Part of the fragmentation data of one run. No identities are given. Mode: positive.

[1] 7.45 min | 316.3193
**++++, over 60%** 316.3198
**+++, 25 to 60%** 298.3105
**++, 5 to 25%** 137.1310, 156.1771, 228.9816, 268.2953, 269.3171, 283.9624, 299.3058, 314.2712

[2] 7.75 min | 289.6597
**++++, over 60%** 240.1019, 265.2563
**+++, 25 to 60%** 104.1049, 109.0997, 152.1545, 184.0712, 196.9327, 225.1396, 236.0005, 256.0034

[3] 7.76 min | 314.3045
**++++, over 60%** 314.3009
**+++, 25 to 60%** 284.2962
**++, 5 to 25%** 171.0319, 206.9272, 245.2387, 255.1201, 266.2857, 285.3100, 292.1594, 296.2953

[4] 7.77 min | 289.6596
**++++, over 60%** 109.0983, 184.0676, 240.0981
**+++, 25 to 60%** 83.0851, 86.0935, 181.0555, 191.1080, 196.9313, 241.1023, 274.0341

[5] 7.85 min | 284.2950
**++++, over 60%** 266.2868
**+++, 25 to 60%** 83.0837, 93.0663, 133.0990, 143.0849, 173.0640, 189.1608, 191.1319, 263.7786, 267.1313

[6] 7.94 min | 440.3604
**++++, over 60%** 121.1005, 135.1162, 149.1332, 195.1724, 201.1635, 203.1791, 233.1888, 245.1779, 438.2838, 440.3569

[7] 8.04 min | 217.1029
**++++, over 60%** 217.1006
**++, 5 to 25%** 151.9364, 169.9482, 174.0851, 176.0921, 176.9529, 195.0260, 195.1013

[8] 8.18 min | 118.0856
**++++, over 60%** 118.0868
**+, up to 5%** 98.5089

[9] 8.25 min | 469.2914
**++++, over 60%** 155.0102, 469.2923
**+++, 25 to 60%** 173.0205, 229.0449
**++, 5 to 25%** 75.0457, 97.1017, 98.9835, 297.2799, 376.7284, 395.2547

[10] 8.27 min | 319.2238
**++++, over 60%** 319.2255
**++, 5 to 25%** 95.0865, 125.1028, 139.9903, 179.0229, 247.0946, 269.0334, 282.2906, 286.6915, 306.1860

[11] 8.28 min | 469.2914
**++++, over 60%** 155.0103
**+++, 25 to 60%** 173.0188, 229.0449, 469.2904
**++, 5 to 25%** 98.9839, 151.0725, 221.2225, 395.2543, 437.3454, 455.3514

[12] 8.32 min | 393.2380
**++++, over 60%** 155.0102, 239.2360
**+++, 25 to 60%** 95.0852, 393.2362
**++, 5 to 25%** 98.9826, 129.0645, 145.1156, 183.0513, 221.2308, 385.6813

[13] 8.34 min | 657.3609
**++++, over 60%** 317.0606
**+++, 25 to 60%** 109.0296, 207.0025, 281.0423, 363.2482, 565.3135
**++, 5 to 25%** 173.0245, 243.0261, 282.0547, 318.0653

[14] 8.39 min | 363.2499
**++++, over 60%** 363.2509
**++, 5 to 25%** 123.0451, 345.2749
**+, up to 5%** 123.1153, 137.0577, 149.0534, 162.0784, 163.0768, 177.0864, 246.1929

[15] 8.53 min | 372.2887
**++++, over 60%** 372.2909
**+++, 25 to 60%** 119.0879, 121.1024, 131.0932, 159.1209, 161.1297, 261.2249, 300.0813, 311.2406, 353.2547

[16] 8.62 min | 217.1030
**++++, over 60%** 217.1054
**++, 5 to 25%** 133.9295, 167.0209, 169.9897, 193.0049, 198.1169, 201.1116, 204.7788

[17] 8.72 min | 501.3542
**++++, over 60%** 501.3524
**++, 5 to 25%** 499.3294
**+, up to 5%** 95.0909, 154.1559, 340.2802, 387.2802, 393.1995, 424.3556, 453.2443, 474.8290

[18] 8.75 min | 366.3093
**++++, over 60%** 123.0435
**+++, 25 to 60%** 347.2923, 366.3083
**++, 5 to 25%** 124.0476, 137.0589, 348.2982, 364.2538
**+, up to 5%** 309.2788, 356.7509, 364.3292

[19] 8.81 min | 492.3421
**++++, over 60%** 492.3469
**++, 5 to 25%** 124.0210, 320.3357, 338.3423, 355.3134, 449.2276, 475.2366, 477.3038, 478.2555, 479.3486

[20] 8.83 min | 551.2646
**++++, over 60%** 551.2653
**++, 5 to 25%** 421.2424, 523.2668
**+, up to 5%** 407.2225, 422.2154, 423.2561, 463.2087, 508.2261, 524.2872, 536.2289

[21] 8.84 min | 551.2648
**++++, over 60%** 551.2648
**++, 5 to 25%** 407.2225, 436.2268, 451.2543, 523.2717, 524.2650, 548.3024
**+, up to 5%** 435.2109, 508.2462, 549.3095

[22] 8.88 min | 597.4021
**++++, over 60%** 123.0447, 403.3535
**+++, 25 to 60%** 165.0544, 543.3760
**++, 5 to 25%** 99.0421, 147.0435, 404.3708, 427.3561, 468.3625, 597.4051

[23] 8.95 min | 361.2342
**++++, over 60%** 361.2360
**++, 5 to 25%** 137.0568, 169.0938, 318.8137, 326.2272, 327.1641, 359.2177, 359.3351
**+, up to 5%** 148.9919, 342.3008

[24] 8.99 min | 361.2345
**++++, over 60%** 361.2363
**++, 5 to 25%** 81.0704, 105.0686
**+, up to 5%** 85.0677, 109.0855, 119.0854, 135.1156, 318.2144, 341.3509, 359.2169

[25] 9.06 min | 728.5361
**++++, over 60%** 377.2654
**++, 5 to 25%** 374.2576, 374.7598, 378.2688, 551.3942, 551.8994

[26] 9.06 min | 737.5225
**++++, over 60%** 383.2447
**+++, 25 to 60%** 335.1636, 382.2449, 383.7459, 384.2415
**++, 5 to 25%** 263.2361, 377.2672, 378.2685, 379.2730, 382.7454

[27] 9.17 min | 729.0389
**++++, over 60%** 377.2657
**++, 5 to 25%** 374.2573, 374.7615, 378.2689, 551.3976

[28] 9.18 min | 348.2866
**++++, over 60%** 348.2889
**++, 5 to 25%** 83.0858, 105.0677, 123.0776, 151.0970, 219.1401, 289.1919, 306.0966, 337.2065, 338.2167

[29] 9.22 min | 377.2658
**++++, over 60%** 123.0431, 377.2651
**++, 5 to 25%** 151.0757, 161.0901, 195.1246, 277.2218, 333.2493, 333.3853, 336.1968, 361.3101

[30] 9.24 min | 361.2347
**++++, over 60%** 361.2376
**++, 5 to 25%** 119.0834, 211.1711, 292.1681, 319.0395, 335.1911, 336.1882, 342.1833, 342.2139, 346.1329

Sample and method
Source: Mus musculus
Mass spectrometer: maXis
This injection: health: autism spectrum disorder model
Data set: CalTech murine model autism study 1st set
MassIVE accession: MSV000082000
